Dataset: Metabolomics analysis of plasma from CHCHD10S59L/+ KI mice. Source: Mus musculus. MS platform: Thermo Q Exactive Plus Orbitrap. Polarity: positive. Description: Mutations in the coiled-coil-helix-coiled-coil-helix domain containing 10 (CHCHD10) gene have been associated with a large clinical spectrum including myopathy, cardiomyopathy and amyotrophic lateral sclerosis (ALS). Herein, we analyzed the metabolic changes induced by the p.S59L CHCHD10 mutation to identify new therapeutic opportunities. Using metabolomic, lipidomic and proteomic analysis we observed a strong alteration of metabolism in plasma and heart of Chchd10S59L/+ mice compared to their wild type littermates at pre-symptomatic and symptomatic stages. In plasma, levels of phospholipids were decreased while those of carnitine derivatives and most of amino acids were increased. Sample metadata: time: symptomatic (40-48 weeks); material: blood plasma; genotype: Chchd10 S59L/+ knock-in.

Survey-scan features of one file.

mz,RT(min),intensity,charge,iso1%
198.149,1.22,3.4e6,-,-
352.248,1.22,3.0e6,-,-
421.319,1.22,2.9e6,-,-
354.338,1.22,2.7e6,-,-
282.280,1.22,2.3e9,1,20
265.253,1.22,5.6e7,1,21
118.066,1.22,2.0e7,1,11
247.243,1.22,1.8e7,1,19
352.322,1.22,1.4e7,1,28
501.326,1.22,1.1e7,-,-
119.086,1.22,8.8e6,1,9
105.070,1.22,6.7e6,-,-
111.081,1.22,6.3e6,1,9
97.102,1.22,6.2e6,-,-
212.201,1.22,4.1e6,1,15
210.149,1.22,3.8e6,-,-
163.148,1.22,3.8e6,-,-
69.071,1.22,3.0e6,-,-
240.233,1.22,2.5e6,-,-
115.055,1.22,2.5e6,-,-
192.139,1.22,2.3e6,-,-
109.102,1.23,9.9e7,1,9
188.129,1.23,7.7e7,1,11
142.123,1.23,3.8e7,1,9
125.097,1.23,2.7e7,-,-
152.107,1.23,1.4e7,1,12
137.096,1.23,9.3e6,-,-
117.070,1.23,7.8e6,-,-
200.165,1.23,6.8e6,1,12
149.133,1.23,5.2e6,1,17
114.092,1.23,4.8e6,-,-
336.327,1.23,4.4e6,1,24
83.086,1.23,4.1e6,-,-
297.290,1.23,4.0e6,-,-
79.055,1.23,3.1e6,-,-
375.323,1.23,2.5e6,-,-
97.065,1.23,2.4e6,-,-
270.280,1.23,2.3e6,-,-
172.134,1.23,1.9e8,1,10
170.118,1.23,1.0e8,1,9
155.107,1.23,6.9e7,1,8
153.091,1.23,4.2e7,1,10
135.081,1.23,3.9e7,1,10
173.118,1.23,1.8e7,1,14
107.086,1.23,1.8e7,1,11
537.537,1.23,1.3e7,1,43
659.523,1.23,1.3e7,1,33
611.538,1.23,1.0e7,-,-
182.154,1.23,8.9e6,1,11
561.537,1.23,7.4e6,1,32
193.123,1.23,3.2e6,-,-
326.306,1.23,3.0e6,-,-
127.112,1.23,2.6e6,-,-
256.264,1.24,4.6e8,1,18
67.055,1.24,1.2e7,1,7
93.071,1.24,8.9e6,-,-
415.213,1.24,5.9e6,1,30
158.118,1.24,5.1e6,-,-
123.117,1.24,4.4e6,-,-
165.128,1.24,4.0e6,-,-
367.249,1.24,2.2e6,-,-
387.194,1.24,2.2e7,1,21
81.071,1.24,9.2e6,-,-
350.328,1.24,2.9e6,-,-
123.081,1.24,2.3e6,-,-
263.238,1.25,3.5e7,1,22
339.302,1.25,1.5e7,1,27
324.291,1.25,6.7e6,1,26
333.301,1.25,3.4e6,-,-
310.275,1.25,3.2e6,-,-
126.100,1.25,2.3e6,-,-
280.264,1.25,2.4e8,1,18
298.275,1.25,1.4e8,1,20
228.233,1.25,2.0e7,1,17
156.139,1.25,1.1e7,-,-
284.259,1.25,5.6e6,1,20
169.123,1.25,5.5e6,-,-
121.102,1.25,3.8e6,-,-
179.143,1.25,2.4e6,-,-
320.257,1.26,3.1e6,-,-
208.134,1.26,2.8e6,-,-
141.128,1.26,2.3e6,-,-
235.091,1.26,3.1e6,-,-
414.323,1.26,2.3e6,-,-
296.259,1.26,9.9e8,1,20
279.233,1.26,8.3e7,1,18
318.241,1.26,1.3e7,1,18
261.222,1.26,1.3e7,1,26
281.248,1.26,5.7e6,-,-
299.260,1.26,3.4e6,-,-
245.227,1.27,9.5e6,-,-
282.244,1.27,9.4e6,1,21
251.238,1.27,7.8e6,1,27
247.101,1.27,3.4e6,-,-
139.112,1.27,2.3e6,-,-
277.101,1.27,2.0e7,1,16
233.227,1.27,8.8e6,1,27
200.201,1.27,6.7e6,1,15
243.211,1.27,3.7e6,-,-
341.317,1.28,8.2e6,-,-
377.327,1.28,6.4e6,1,23
270.244,1.28,2.2e7,1,19
291.254,1.28,2.3e6,-,-
332.221,1.28,2.2e6,-,-
394.354,1.29,1.0e7,1,28
196.170,1.29,2.2e6,-,-
310.238,1.29,9.4e7,1,20
292.228,1.29,6.2e7,1,20
278.249,1.29,2.8e7,1,18
293.212,1.29,1.6e7,1,22
435.396,1.29,1.3e7,1,32
275.202,1.29,4.9e6,1,20
380.338,1.29,3.8e6,1,25
116.071,1.29,3.5e6,-,-
363.311,1.29,3.1e6,1,23
342.320,1.29,2.3e6,-,-
291.217,1.29,2.3e6,-,-
254.212,1.30,1.6e7,1,17
458.349,1.30,5.8e6,1,38
251.103,1.30,3.5e6,-,-
237.185,1.30,3.1e6,-,-
343.333,1.30,2.5e6,1,25
242.212,1.30,4.6e6,-,-
409.380,1.30,4.4e6,1,28
193.159,1.30,3.5e6,1,18
228.196,1.30,2.6e7,1,14
211.170,1.30,2.7e6,-,-
223.170,1.30,2.3e6,-,-
240.196,1.31,9.8e6,1,15
254.248,1.31,7.0e6,1,16
355.296,1.31,3.6e6,1,21
175.149,1.31,2.9e6,1,22
312.254,1.31,2.7e7,1,19
314.270,1.31,2.5e7,1,19
276.233,1.31,1.4e7,1,22
391.179,1.31,2.9e6,-,-
294.244,1.32,1.1e8,1,19
438.380,1.32,1.6e7,1,24
277.217,1.32,1.2e7,1,19
328.249,1.32,4.2e6,1,22
357.312,1.32,3.6e6,1,24
259.206,1.32,2.2e6,1,29
144.139,1.32,9.4e6,1,9
393.195,1.32,7.3e6,-,-
214.181,1.32,6.6e6,1,13
203.140,1.32,3.2e6,-,-
142.159,1.32,2.7e6,-,-
284.223,1.32,2.3e6,-,-
254.095,1.33,1.0e7,1,13
334.236,1.33,2.4e6,1,19
226.181,1.33,3.1e7,1,13
244.191,1.33,1.1e7,1,12
245.150,1.33,1.1e7,1,12
424.365,1.33,6.0e6,1,22
449.375,1.33,3.6e6,1,29
395.192,1.33,2.2e6,1,29
306.207,1.33,2.2e6,-,-
200.165,1.34,2.7e7,1,11
212.165,1.34,1.3e7,-,-
326.233,1.34,6.0e6,1,22
183.138,1.34,4.8e6,1,10
324.218,1.34,2.7e6,1,18
180.175,1.34,2.5e6,-,-
357.174,1.34,2.5e6,1,21
316.285,1.34,4.9e6,1,21
183.150,1.34,2.4e6,-,-
439.391,1.35,7.4e6,1,35
502.375,1.35,5.8e6,1,30
186.149,1.35,1.5e7,1,11
199.144,1.35,9.3e6,1,9
169.123,1.35,3.0e6,-,-
151.112,1.35,2.1e6,-,-
210.149,1.35,3.4e7,1,13
228.160,1.35,2.8e7,1,13
182.154,1.35,2.7e7,1,11
202.144,1.35,1.4e7,1,11
147.117,1.35,1.1e7,1,14
165.128,1.35,1.1e7,1,15
181.123,1.35,9.6e6,1,15
123.117,1.35,4.0e6,-,-
163.112,1.35,3.8e6,1,14
268.228,1.35,3.6e6,1,22
198.149,1.36,5.5e7,1,12
135.117,1.36,1.5e7,1,11
216.160,1.36,6.5e6,1,12
181.026,1.36,6.1e6,-,-
152.144,1.36,4.8e6,1,11
195.138,1.36,4.0e6,1,13
170.154,1.36,3.4e6,1,14
153.128,1.36,3.2e6,1,12
196.134,1.36,2.6e6,-,-
168.139,1.36,2.1e6,-,-
207.160,1.37,1.6e7,1,11
482.406,1.37,1.0e7,1,27
226.144,1.37,5.2e6,1,12
194.115,1.37,3.6e6,-,-
330.265,1.37,2.5e6,1,26
224.186,1.37,2.4e6,-,-
71.050,1.37,2.3e6,-,-
172.133,1.37,4.4e8,1,10
109.102,1.37,1.9e8,1,9
155.107,1.37,1.7e8,1,9
173.118,1.37,3.8e7,1,9
137.096,1.37,1.7e7,1,11
119.086,1.37,1.4e7,1,12
468.391,1.37,3.4e6,1,23
453.370,1.37,2.4e6,1,37
67.055,1.38,1.9e7,1,6
184.134,1.38,6.3e6,1,13
127.112,1.38,4.9e6,-,-
174.055,1.38,4.3e6,1,16
111.081,1.38,3.8e6,-,-
171.150,1.38,9.3e6,-,-
154.123,1.38,5.9e6,1,20
93.071,1.38,3.7e6,-,-
83.086,1.38,3.1e6,-,-
746.547,1.38,2.3e6,-,-
526.433,1.39,5.1e6,1,26
91.055,1.39,3.7e6,-,-
546.401,1.39,3.3e6,1,44
97.102,1.39,3.2e6,-,-
512.417,1.39,2.6e6,1,31
170.118,1.39,4.2e8,1,10
188.129,1.39,8.1e7,1,10
142.123,1.39,7.3e7,1,9
124.112,1.39,6.0e7,1,8
95.086,1.39,3.0e7,1,9
153.091,1.39,2.4e7,1,12
125.097,1.39,2.3e7,1,9
107.086,1.39,2.2e7,1,10
381.312,1.39,2.1e7,1,24
152.107,1.39,2.1e7,1,10
118.066,1.39,2.0e7,1,9
339.265,1.39,1.8e7,1,20
135.081,1.39,1.6e7,1,10
141.091,1.39,1.6e7,1,10
297.254,1.39,1.5e7,1,17
351.265,1.39,4.8e6,1,23
117.070,1.39,4.5e6,1,10
79.055,1.39,3.6e6,-,-
171.102,1.39,3.6e6,-,-
280.228,1.39,2.2e6,-,-
637.470,1.39,2.2e6,2,45
325.249,1.39,8.0e8,1,20
158.118,1.39,4.1e7,1,9
353.281,1.39,3.4e7,1,18
530.315,1.39,1.3e7,1,35
365.281,1.39,9.6e6,1,18
210.110,1.39,6.5e6,1,12
327.265,1.39,5.7e6,1,17
367.296,1.39,4.0e6,1,28
262.217,1.39,4.0e6,1,20
251.186,1.39,3.4e6,1,15
255.175,1.39,2.7e6,1,20
570.459,1.39,2.6e6,1,29
590.427,1.39,2.4e6,1,58
100.113,1.39,2.3e6,-,-
308.223,1.40,3.0e7,1,19
290.212,1.40,1.5e7,1,19
273.186,1.40,7.2e6,1,18
363.205,1.40,6.6e6,1,22
291.196,1.40,6.0e6,1,17
272.202,1.40,4.5e6,1,21
367.260,1.40,3.0e6,1,29
355.260,1.40,2.4e6,-,-
347.231,1.40,3.7e7,1,20
341.244,1.40,2.6e7,1,18
122.097,1.41,3.8e6,-,-
240.079,1.41,3.7e6,-,-
313.249,1.41,3.2e6,1,20
339.229,1.42,4.2e7,1,20
311.234,1.42,1.0e8,1,18
294.207,1.42,3.4e6,1,24
156.102,1.43,4.9e6,-,-
322.202,1.43,2.3e6,1,30
144.102,1.43,2.5e6,-,-
146.060,1.44,2.7e6,-,-
333.216,1.46,6.1e6,-,-
361.211,1.46,4.2e6,-,-
134.082,1.47,2.5e6,1,7
325.214,1.47,2.6e6,1,20
327.229,1.47,2.1e7,1,19
309.218,1.47,4.6e6,1,19
349.211,1.48,3.9e6,1,16
131.050,1.48,2.2e6,1,14
160.134,1.48,3.5e7,1,9
231.105,1.49,3.7e7,1,12
167.107,1.49,7.6e6,1,11
343.260,1.50,2.8e6,-,-
105.034,1.50,6.4e6,1,7
180.066,1.50,5.1e6,1,10
174.113,1.50,2.3e6,1,8
143.107,1.51,6.8e6,-,-
118.087,1.51,2.8e6,-,-
370.307,1.53,1.1e7,1,23
121.029,1.53,2.4e6,1,9
114.092,1.55,4.3e6,1,7
356.292,1.55,3.6e6,1,20
386.138,1.57,3.6e6,1,19
297.218,1.57,7.3e6,-,-
220.119,1.59,7.5e6,1,10
325.213,1.59,4.6e6,-,-
254.095,1.59,5.0e6,-,-
242.139,1.60,2.6e6,1,14
323.234,1.64,3.3e7,1,20
357.239,1.64,1.4e7,1,20
146.060,1.64,1.3e7,1,9
170.118,1.64,9.6e6,1,11
201.160,1.64,7.0e6,1,10
478.365,1.64,6.8e6,-,-
329.244,1.64,4.6e6,1,18
184.134,1.64,3.3e6,1,11
386.302,1.64,2.8e6,1,20
153.091,1.64,2.8e6,1,10
287.197,1.64,2.7e6,-,-
313.213,1.64,2.5e6,-,-
135.081,1.64,2.2e6,1,10
306.207,1.65,3.4e6,1,21
335.197,1.65,2.2e6,1,24
116.071,1.66,3.2e6,-,-
175.087,1.66,3.0e6,-,-
113.035,1.67,1.4e7,1,5
123.056,1.69,5.3e7,1,7
250.094,1.69,7.4e6,1,11
76.040,1.69,2.1e6,-,-
298.098,1.71,2.2e6,1,13
159.052,1.73,3.6e6,1,5
139.076,1.76,2.6e6,1,8
156.102,1.76,1.3e7,1,9
97.065,1.77,2.3e6,1,7
186.113,1.79,3.7e6,1,11
325.249,1.80,5.0e6,1,17
326.379,1.84,1.5e7,1,24
122.097,1.85,4.5e6,-,-
446.055,1.85,2.8e6,-,-
340.048,1.85,2.6e6,-,-
153.066,1.85,3.8e6,1,8
115.051,1.85,3.0e6,1,5
121.040,1.87,7.0e6,1,7
139.051,1.87,3.8e6,-,-
338.051,1.89,3.2e6,-,-
444.058,1.89,2.5e6,-,-
220.097,1.91,2.5e6,1,12
195.123,1.92,3.4e6,1,8
61.041,1.93,1.4e8,1,0
240.079,1.93,1.0e7,1,14
226.144,1.93,3.0e6,1,14
320.138,1.93,2.2e6,1,13
259.166,1.95,3.4e6,1,14
172.097,1.95,2.9e6,1,8
286.177,1.95,2.9e6,1,15
283.176,1.95,2.2e6,1,15
139.051,1.99,9.0e6,1,6
325.249,1.99,4.5e6,1,18
172.133,2.02,7.6e6,-,-
109.102,2.02,4.9e6,1,10
199.181,2.02,2.8e6,1,15
154.123,2.02,4.2e7,1,10
137.096,2.02,2.9e6,1,10
197.129,2.03,9.1e6,1,12
367.271,2.03,2.6e6,1,19
171.149,2.03,1.0e8,1,10
214.155,2.03,7.3e7,1,11
430.127,2.03,4.0e6,1,22
304.301,2.03,3.4e6,1,26
155.107,2.03,2.9e6,-,-
239.149,2.10,5.0e6,1,11
285.182,2.14,3.4e6,1,15
158.118,2.15,5.4e6,1,9
141.091,2.16,8.7e6,1,9
176.129,2.16,6.0e6,-,-
97.065,2.16,2.2e6,1,7
137.046,2.19,7.8e6,1,6
154.050,2.21,5.3e6,1,8
153.066,2.22,1.4e7,1,8
136.040,2.22,3.5e6,-,-
74.097,2.23,2.4e6,-,-
200.140,2.25,9.4e6,1,10
157.134,2.26,1.0e7,1,9
140.107,2.26,4.4e6,1,9
344.215,2.26,2.1e6,-,-
379.195,2.28,7.2e6,-,-
242.139,2.30,6.0e6,1,15
429.222,2.32,3.3e6,1,27
186.222,2.35,5.5e6,1,13
118.087,2.35,3.1e6,-,-
206.074,2.36,3.1e6,-,-
224.084,2.37,2.0e8,1,13
207.058,2.37,7.0e7,1,13
125.016,2.37,3.6e7,1,8
179.063,2.37,1.4e7,1,13
375.211,2.39,8.2e7,1,24
116.071,2.40,2.9e6,-,-
416.112,2.40,2.4e6,1,19
203.053,2.41,1.8e7,1,7
61.041,2.45,2.8e6,-,-
282.280,2.45,6.1e6,1,18
325.249,2.45,4.4e6,1,21
170.118,2.45,4.1e6,1,11
296.259,2.45,2.5e6,1,16
